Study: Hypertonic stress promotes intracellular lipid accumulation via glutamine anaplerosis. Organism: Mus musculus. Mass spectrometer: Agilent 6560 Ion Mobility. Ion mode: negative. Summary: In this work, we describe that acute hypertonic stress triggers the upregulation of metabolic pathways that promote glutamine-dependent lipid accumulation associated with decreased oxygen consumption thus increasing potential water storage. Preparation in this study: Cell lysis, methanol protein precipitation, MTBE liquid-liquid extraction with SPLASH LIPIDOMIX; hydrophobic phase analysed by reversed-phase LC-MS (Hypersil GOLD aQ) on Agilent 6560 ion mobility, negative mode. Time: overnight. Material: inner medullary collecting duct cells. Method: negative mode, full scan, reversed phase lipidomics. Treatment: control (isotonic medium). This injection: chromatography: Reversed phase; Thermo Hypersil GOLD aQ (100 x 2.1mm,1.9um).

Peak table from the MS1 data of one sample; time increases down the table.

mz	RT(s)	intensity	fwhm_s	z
209.0032	1340	1.3e4	484	-
219.0039	1340	1.1e4	57	-
369.0338	1340	1.1e4	8	-
260.9989	1340	1.1e4	28	-
1197.0800	1340	7.7e3	54	-
271.0047	1341	1.2e4	10	-
166.9939	1341	8.8e3	24	-
283.0031	1342	1.4e4	71	-
241.0071	1342	1.3e4	37	-
244.9944	1344	1.3e4	17	-
127.0400	1344	8.8e3	106	-
233.0039	1345	8.8e3	36	-
553.0295	1346	1.0e4	11	-
1151.0763	1346	8.2e3	224	-
421.1880	1347	1.8e4	448	-
299.0006	1347	1.5e4	42	-
429.0154	1347	1.3e4	40	-
295.0015	1347	1.2e4	19	-
266.9878	1347	1.1e4	13	-
253.0086	1347	7.8e3	18	-
375.0054	1349	1.3e4	31	-
292.9981	1349	1.2e4	65	-
214.9947	1349	9.0e3	48	-
154.9931	1349	7.7e3	30	-
241.0074	1350	1.5e4	39	-
263.0022	1350	1.4e4	90	-
369.0340	1350	1.1e4	17	-
313.2379	1350	8.5e3	131	-
267.0057	1351	1.1e4	13	-
216.9922	1351	1.1e4	27	-
303.0053	1352	1.3e4	11	-
238.9947	1352	8.1e3	18	-
299.1855	1354	8.4e3	27	-
212.9990	1355	9.9e3	28	-
357.1903	1356	8.8e3	31	-
295.0018	1357	1.2e4	4	-
337.0269	1358	8.8e3	12	-
243.1233	1359	8.9e3	34	-
596.5265	1360	2.3e4	6	-
847.0487	1360	8.7e3	12	-
